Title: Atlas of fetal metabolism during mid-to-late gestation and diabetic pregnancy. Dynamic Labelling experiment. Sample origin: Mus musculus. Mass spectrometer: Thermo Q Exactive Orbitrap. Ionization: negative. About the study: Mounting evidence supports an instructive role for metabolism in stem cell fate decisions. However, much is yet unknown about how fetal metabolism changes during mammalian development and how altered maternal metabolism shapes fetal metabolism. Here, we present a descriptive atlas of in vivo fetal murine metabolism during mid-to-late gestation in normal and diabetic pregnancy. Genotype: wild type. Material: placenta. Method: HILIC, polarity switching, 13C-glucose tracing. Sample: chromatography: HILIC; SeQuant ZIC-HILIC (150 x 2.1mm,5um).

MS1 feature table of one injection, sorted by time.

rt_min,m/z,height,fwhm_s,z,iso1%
8.54,236.9016,7.5e4,20,-,-
8.54,412.8809,7.2e4,17,-,-
8.54,318.8756,7.1e4,24,-,-
8.54,352.8600,7.0e4,20,-,-
8.54,532.8389,6.7e4,14,-,-
8.54,220.8825,6.6e4,17,-,-
8.54,330.8782,6.3e4,17,-,-
8.54,554.8211,6.1e4,17,-,-
8.54,252.9722,6.0e4,20,-,-
8.54,378.9800,5.8e4,24,-,-
8.54,450.8365,5.5e4,14,-,-
8.54,133.0170,5.0e4,27,-,-
8.54,472.8185,4.9e4,17,-,-
8.54,178.8829,4.3e4,10,-,-
8.54,576.8031,4.3e4,17,-,-
8.54,570.7946,3.9e4,14,-,-
8.54,202.1184,3.9e4,20,-,-
8.54,185.0751,3.5e4,37,-,-
8.54,592.7771,3.4e4,20,-,-
8.54,334.8788,3.2e4,14,-,-
8.54,387.1166,2.9e4,14,-,-
8.54,167.9430,2.5e4,82,-,-
8.54,374.8420,2.2e4,27,-,-
8.54,334.8499,2.1e4,17,-,-
8.54,255.0743,2.1e4,17,-,-
8.54,156.9474,1.8e4,14,-,-
8.59,349.0206,1.5e5,13,-,-
8.59,220.8986,1.0e5,34,-,-
8.59,582.1199,5.5e4,17,-,-
8.59,336.0605,5.3e4,13,-,-
8.59,276.8654,4.1e4,44,-,-
8.59,358.8680,3.3e4,30,-,-
8.59,174.9167,3.3e4,44,-,-
8.59,340.8573,3.1e4,27,-,-
8.59,398.1292,2.6e4,20,-,-
8.59,353.1481,2.3e4,44,-,-
8.59,261.0371,2.1e4,13,-,-
8.59,396.8527,1.9e4,17,-,-
8.59,428.0144,1.4e4,20,-,-
8.65,133.0181,1.3e5,27,-,-
8.65,260.8915,9.3e4,58,-,-
8.65,238.9094,7.7e4,40,-,-
8.65,158.9426,6.3e4,89,-,-
8.65,154.9947,6.1e4,24,-,-
8.65,72.0158,5.4e4,27,-,-
8.65,133.0196,4.8e4,27,-,-
8.65,467.0329,4.4e4,14,-,-
8.65,137.0236,3.5e4,34,-,-
8.65,478.8265,2.9e4,24,-,-
8.65,380.8499,2.9e4,33,-,-
8.65,316.8577,2.3e4,51,-,-
8.65,190.9714,2.1e4,13,-,-
8.65,498.9384,2.0e4,17,-,-
8.65,476.9566,1.9e4,17,-,-
8.65,396.8238,1.7e4,20,-,-
8.71,306.0823,9.8e4,17,-,-
8.71,152.0009,8.6e4,30,-,-
8.71,72.9917,7.9e4,27,-,-
8.71,195.9909,6.0e4,27,-,-
8.71,286.0123,2.8e4,85,-,-
8.71,402.8317,2.0e4,37,-,-
8.71,521.8684,1.6e4,20,-,-
8.76,321.0622,1.6e5,13,-,-
8.76,143.0447,7.6e4,20,-,-
8.76,236.9869,6.4e4,13,-,-
8.76,179.0464,5.8e4,13,-,-
8.76,526.0641,5.6e4,16,-,-
8.76,443.1392,5.3e4,27,-,-
8.76,272.0881,5.2e4,34,-,-
8.76,177.0327,3.6e4,17,-,-
8.76,651.1148,3.5e4,13,-,-
8.76,241.5442,3.4e4,13,-,-
8.76,294.0487,3.1e4,16,-,-
8.76,520.0559,2.6e4,13,-,-
8.76,175.0171,2.4e4,13,-,-
8.76,100.0026,1.5e4,68,-,-
8.82,292.0423,1.6e5,16,-,-
8.82,601.1367,1.6e5,30,1,20
8.82,283.0290,1.3e5,13,-,-
8.82,228.9954,1.2e5,30,-,-
8.82,125.0229,9.7e4,16,-,-
8.82,320.9958,9.6e4,16,-,-
8.82,228.0478,8.9e4,13,-,-
8.82,293.0456,8.7e4,16,-,-
8.82,141.0179,7.4e4,16,-,-
8.82,215.0317,7.4e4,17,-,-
8.82,241.0291,7.2e4,13,-,-
8.82,99.0073,7.0e4,20,-,-
8.82,159.0284,5.8e4,13,-,-
8.82,143.0335,5.7e4,30,-,-
8.82,219.0475,5.1e4,13,-,-
8.82,444.0899,5.1e4,17,-,-
8.82,439.0952,5.0e4,13,-,-
8.82,221.0112,4.3e4,13,-,-
8.82,302.9853,4.3e4,17,-,-
8.82,177.0393,4.2e4,16,-,-
8.82,348.9541,4.0e4,23,-,-
8.82,342.9777,4.0e4,13,-,-
8.82,234.9126,3.3e4,51,-,-
8.82,97.0281,3.3e4,23,-,-
8.82,421.0742,2.6e4,16,-,-
8.82,88.9866,2.5e4,23,-,-
8.82,83.0124,2.3e4,24,-,-
8.82,468.9124,2.2e4,13,-,-
8.82,252.9234,1.9e4,64,-,-
8.82,645.1009,1.8e4,13,-,-
8.87,383.1183,1.7e5,30,1,17
8.87,195.0498,1.5e5,51,-,-
8.87,152.9849,1.4e5,23,-,-
8.87,289.1146,1.3e5,16,1,29
8.87,425.1284,9.7e4,27,-,-
8.87,319.0426,8.9e4,27,1,23
8.87,221.0655,8.5e4,27,-,-
8.87,157.0104,6.8e4,23,-,-
8.87,281.0870,4.4e4,23,-,-
8.87,360.9696,3.1e4,16,-,-
8.87,644.1787,2.5e4,20,-,-
8.87,338.9874,2.3e4,16,-,-
8.87,623.1187,1.5e4,13,-,-
8.87,116.9319,1.3e4,244,-,-
8.87,269.2115,1.2e4,591,-,-
8.92,405.1001,1.3e5,27,1,16
8.92,262.9930,9.2e4,16,-,-
8.98,283.5245,1.0e5,17,2,32
8.98,283.0226,9.8e4,17,1,32
8.98,522.0400,9.7e4,17,1,22
8.98,168.9893,8.4e4,20,-,-
8.98,285.0295,8.2e4,17,-,-
8.98,453.0190,8.0e4,17,-,-
8.98,402.0794,6.9e4,17,-,-
8.98,535.0353,5.2e4,24,1,33
8.98,685.0045,4.6e4,17,-,-
8.98,706.9862,4.5e4,17,-,-
8.98,240.8888,4.4e4,82,-,-
8.98,300.8839,4.1e4,78,-,-
8.98,171.9993,2.4e4,38,-,-
8.98,175.0608,1.5e4,55,-,-
8.98,196.9277,1.4e4,51,-,-
9.04,111.0186,1.6e5,17,-,-
9.04,203.1026,1.1e5,14,-,-
9.04,304.0600,1.1e5,17,-,-
9.04,175.0347,1.0e5,17,-,-
9.04,469.0428,9.5e4,14,-,-
9.04,480.9985,8.1e4,17,-,-
9.04,609.0091,7.4e4,17,-,-
9.04,590.0377,5.8e4,17,-,-
9.04,133.0321,5.3e4,17,-,-
9.04,216.9801,5.3e4,17,-,-
9.04,593.0477,4.2e4,14,-,-
9.04,176.0381,3.6e4,14,-,-
9.04,482.9938,3.3e4,14,-,-
9.04,244.0212,2.8e4,24,-,-
9.04,630.9912,2.6e4,14,-,-
9.04,247.0311,2.4e4,14,-,-
9.04,320.8739,1.5e4,45,-,-
9.04,214.9095,1.1e4,17,-,-
9.10,224.9147,1.2e5,75,-,-
9.10,236.1044,1.2e4,48,-,-
9.10,156.9506,1.2e4,48,-,-
9.15,258.9912,1.6e5,21,-,-
9.15,536.0670,1.2e5,17,-,-
9.15,384.0315,1.2e5,17,-,-
9.15,365.0594,4.4e4,17,-,-
9.15,406.0138,4.2e4,14,-,-
9.15,198.9354,4.0e4,65,-,-
9.15,282.0836,4.0e4,14,-,-
9.15,280.8815,3.2e4,55,-,-
9.15,263.0408,1.7e4,41,-,-
9.15,340.8760,1.6e4,48,-,-
9.15,142.9972,1.2e4,38,-,-
9.21,281.0036,7.2e4,17,-,-
9.21,378.9800,5.4e4,17,-,-
9.21,180.5205,5.0e4,17,-,-
9.21,257.9910,2.1e4,24,-,-
9.21,166.0455,1.5e4,45,-,-
9.21,94.9761,1.3e4,82,-,-
9.21,207.9358,1.1e4,45,-,-
9.27,199.0000,1.1e5,17,-,-
9.27,175.0235,9.2e4,31,-,-
9.27,138.9787,4.6e4,17,-,-
9.27,160.9607,4.4e4,17,-,-
9.27,212.9536,3.9e4,14,-,-
9.27,336.9988,1.7e4,17,-,-
9.33,209.0292,1.4e5,24,-,-
9.33,349.0530,5.6e4,21,-,-
9.33,307.1503,3.8e4,17,-,-
9.33,73.9131,2.7e4,17,-,-
9.33,118.9971,2.5e4,21,-,-
9.33,168.9799,2.4e4,17,-,-
9.33,187.1075,2.1e4,17,-,-
9.33,149.0079,1.6e4,34,-,-
9.33,155.1063,1.2e4,58,-,-
9.33,229.0708,1.2e4,21,-,-
9.33,146.0710,8.9e3,24,-,-
9.39,323.0276,1.2e5,14,1,16
9.39,346.0546,1.2e5,21,1,11
9.39,571.9324,1.1e5,14,-,-
9.39,424.9757,1.1e5,17,-,-
9.39,647.9273,9.4e4,17,-,-
9.39,625.9456,8.6e4,17,-,-
9.39,669.9095,6.6e4,17,-,-
9.39,511.0031,5.6e4,17,-,-
9.39,593.9141,5.2e4,17,-,-
9.39,158.9235,5.2e4,14,-,-
9.39,406.0033,5.2e4,14,-,-
9.39,543.9426,5.1e4,14,-,-
9.39,429.0305,4.4e4,14,-,-
9.39,446.9575,4.0e4,14,-,-
9.39,565.9241,3.7e4,14,-,-
9.39,318.0932,3.0e4,14,-,-
9.39,691.8914,2.8e4,14,-,-
9.39,359.9881,2.7e4,14,-,-
9.39,134.8932,2.7e4,31,-,-
9.39,408.0109,2.4e4,14,-,-
9.39,587.1810,2.4e4,21,-,-
9.39,407.0070,2.3e4,14,-,-
9.39,298.0229,2.2e4,17,-,-
9.39,587.9061,1.8e4,14,-,-
9.39,192.0218,1.5e4,21,-,-
9.39,208.0967,1.0e4,31,-,-
9.39,180.9247,9.8e3,28,-,-
9.39,226.9954,9.0e3,24,-,-
9.44,190.0345,1.2e5,17,-,-
9.44,317.0980,8.5e4,14,-,-
9.44,687.1947,7.3e4,24,1,32
9.44,308.9775,6.2e4,17,-,-
9.44,211.0002,4.7e4,17,-,-
9.44,271.9992,4.1e4,17,-,-
9.44,208.9335,3.4e4,38,-,-
9.44,605.1916,3.1e4,61,-,-
9.44,545.1707,2.9e4,28,-,-
9.44,210.9305,1.3e4,34,-,-
9.44,286.9110,1.2e4,24,-,-
9.44,294.1782,1.1e4,41,-,-
9.44,135.0491,1.1e4,31,-,-
9.50,73.9137,4.1e4,17,-,-
9.50,763.1888,3.2e4,24,-,-
9.50,288.0829,2.8e4,17,-,-
9.50,589.1340,2.2e4,24,-,-
9.50,671.2324,1.9e4,21,-,-
9.50,386.8456,1.6e4,42,-,-
9.50,504.1642,1.6e4,17,-,-
9.50,785.1708,1.2e4,14,-,-
9.50,807.1536,1.2e4,14,-,-
9.50,246.0562,1.2e4,31,-,-
9.50,246.8971,1.0e4,28,-,-
9.50,321.0103,9.3e3,21,-,-
9.50,307.9497,8.9e3,14,-,-
9.56,204.9121,9.0e4,65,-,-
9.56,274.1402,8.8e4,14,-,-
9.56,281.0037,8.4e4,17,-,-
9.56,244.9049,6.8e4,55,-,-
9.56,310.8768,4.6e4,51,-,-
9.56,567.1522,3.1e4,24,-,-
9.56,370.8713,3.1e4,41,-,-
9.56,268.9237,2.2e4,34,-,-
9.56,220.9174,2.2e4,61,-,-
9.56,237.9312,2.1e4,41,-,-
9.56,416.8408,1.7e4,41,-,-
9.56,436.8433,1.6e4,35,-,-
9.56,290.0285,1.4e4,34,-,-
9.56,107.0431,1.2e4,35,-,-
9.56,286.8895,1.1e4,31,-,-
9.56,139.9368,8.4e3,14,-,-
9.62,162.9591,1.6e5,45,-,-
9.62,188.9381,1.3e5,52,-,-
9.62,309.5056,1.1e5,17,-,-
9.62,294.9028,6.7e4,45,-,-
9.62,334.8952,6.5e4,41,-,-
9.62,206.9488,5.3e4,52,-,-
9.62,264.9076,5.2e4,58,-,-
9.62,338.0653,4.4e4,14,-,-
9.62,304.9001,4.2e4,51,-,-
9.62,312.0105,3.5e4,48,-,-
9.62,400.8669,3.4e4,20,-,-
9.62,350.8689,3.1e4,24,-,-
9.62,620.0182,3.0e4,14,-,-
9.62,277.9239,2.6e4,41,-,-
9.62,377.9817,2.3e4,27,-,-
9.62,238.9281,2.2e4,51,-,-
9.62,312.9133,2.2e4,41,-,-
9.62,171.9591,2.1e4,58,-,-
9.62,166.0603,2.1e4,58,-,-
9.62,347.9866,1.6e4,45,-,-
9.62,767.2432,1.6e4,27,-,-
9.62,178.9328,1.6e4,51,-,-
9.62,134.9717,1.5e4,38,-,-
9.62,144.9741,1.4e4,45,-,-
9.62,166.0459,1.3e4,14,-,-
9.67,337.0431,4.6e4,14,-,-
9.67,173.9562,3.2e4,24,-,-
9.67,216.9332,2.8e4,14,-,-
9.67,155.9456,2.1e4,34,-,-
9.67,174.9534,1.9e4,41,-,-
9.67,145.0504,1.9e4,54,-,-
9.67,156.9428,1.4e4,17,-,-
9.67,192.9102,1.3e4,38,-,-
9.67,272.0178,1.2e4,17,-,-
9.67,233.9233,1.1e4,34,-,-
9.73,210.9712,1.2e5,21,-,-
9.73,288.9489,1.1e5,17,-,-
9.73,206.9665,1.1e5,20,-,-
9.73,228.9484,4.6e4,17,-,-
9.73,270.9383,3.7e4,17,-,-
9.73,209.9756,3.2e4,14,-,-
9.73,138.9862,3.1e4,14,-,-
9.73,96.9869,1.0e4,49,-,-
9.79,303.0825,1.7e5,13,-,-
9.79,285.0721,1.4e5,10,-,-
9.79,236.0224,1.3e5,17,-,-
9.79,105.0179,7.7e4,20,-,-
9.79,204.9978,5.1e4,17,-,-
9.79,304.9343,4.4e4,10,-,-
9.79,478.0858,4.4e4,13,-,-
9.79,313.0030,3.8e4,41,-,-
9.79,665.0654,2.7e4,13,-,-
9.79,205.0342,2.2e4,20,-,-
9.79,131.0337,1.5e4,85,-,-
9.79,162.0659,1.2e4,27,-,-
9.85,138.9692,1.4e5,13,-,-
9.85,191.0185,1.3e5,23,-,-
9.85,677.0886,1.2e5,17,1,23
9.85,288.9585,1.1e5,13,-,-
9.85,775.0572,1.0e5,17,-,-
9.85,649.0980,8.1e4,17,-,-
9.85,96.9553,8.1e4,17,-,-
9.85,262.9622,4.4e4,13,-,-
9.85,318.0932,3.9e4,20,-,-
9.85,671.0812,3.4e4,17,-,-
9.85,158.0808,3.3e4,13,-,-
9.85,819.0215,3.1e4,17,-,-
9.85,326.0420,2.9e4,20,-,-
9.85,297.0818,2.6e4,13,-,-
9.85,699.0712,2.5e4,20,-,-
9.85,693.0624,2.4e4,13,-,-
9.85,116.9815,2.3e4,17,-,-
9.85,291.0825,1.8e4,13,-,-
9.85,144.0651,1.4e4,37,-,-
9.85,125.0958,1.3e4,787,-,-
9.85,154.0496,1.0e4,41,-,-
9.90,338.0476,1.8e5,17,-,-
9.90,97.9580,1.2e5,20,-,-
9.90,829.0603,9.1e4,13,-,-
9.90,296.0626,8.6e4,13,-,-
9.90,611.0904,8.5e4,17,-,-
9.90,333.0275,8.1e4,17,2,38
9.90,851.0426,7.2e4,13,-,-
9.90,162.9560,5.9e4,17,-,-
9.90,797.0395,5.6e4,17,-,-
9.90,925.2330,3.9e4,13,-,-
9.90,873.0259,3.8e4,13,-,-
9.90,334.0251,3.7e4,13,-,-
9.90,314.0178,3.3e4,17,-,-
9.90,895.0073,3.2e4,13,-,-
9.90,482.2601,2.7e4,13,-,-
9.90,476.0697,2.1e4,13,-,-
9.90,398.0150,2.1e4,13,-,-
9.90,152.9848,1.5e4,13,-,-
9.90,89.0414,1.5e4,862,-,-
9.90,224.0819,1.5e4,61,-,-
9.90,461.1587,1.5e4,71,-,-
9.90,199.0057,1.4e4,79,-,-
9.90,343.0647,1.3e4,27,-,-
9.90,122.0315,1.0e4,289,-,-
9.95,194.9356,1.7e5,17,-,-
9.95,554.1212,1.6e5,13,1,26
9.95,260.8725,1.5e5,17,-,-
9.95,319.5654,1.3e5,17,-,-
9.95,238.8903,1.1e5,17,-,-
9.95,336.8577,1.1e5,13,-,-
9.95,218.9041,9.4e4,13,-,-
9.95,196.9220,7.5e4,9,-,-
9.95,134.9145,7.3e4,20,-,-
9.95,308.0471,6.8e4,20,-,-
9.95,232.8822,5.7e4,13,-,-
9.95,358.8395,5.5e4,13,-,-
9.95,176.9321,4.0e4,13,-,-
9.95,120.9363,3.9e4,20,-,-
9.95,254.9030,3.8e4,13,-,-
9.95,395.0865,3.7e4,20,-,-
9.95,380.8212,3.7e4,13,-,-
9.95,336.8675,3.6e4,17,-,-
9.95,286.0028,3.5e4,20,-,-
9.95,136.9900,2.5e4,48,-,-
9.95,154.9641,2.4e4,13,-,-
9.95,218.9433,2.3e4,13,-,-
9.95,196.9309,2.0e4,13,-,-
9.95,74.9894,1.6e4,816,-,-
10.00,139.0056,1.5e5,112,-,-
10.00,264.8981,9.3e4,23,-,-
10.00,260.8818,5.5e4,27,-,-
10.00,238.8998,5.4e4,27,-,-
10.00,243.0613,5.3e4,13,-,-
10.00,240.8793,4.3e4,23,-,-
10.00,330.8696,3.7e4,13,-,-
10.00,307.9847,2.8e4,20,-,-
10.00,300.8745,2.4e4,27,-,-
10.00,280.8720,2.2e4,20,-,-
10.00,273.8986,1.9e4,20,-,-
10.00,849.2466,1.6e4,23,-,-
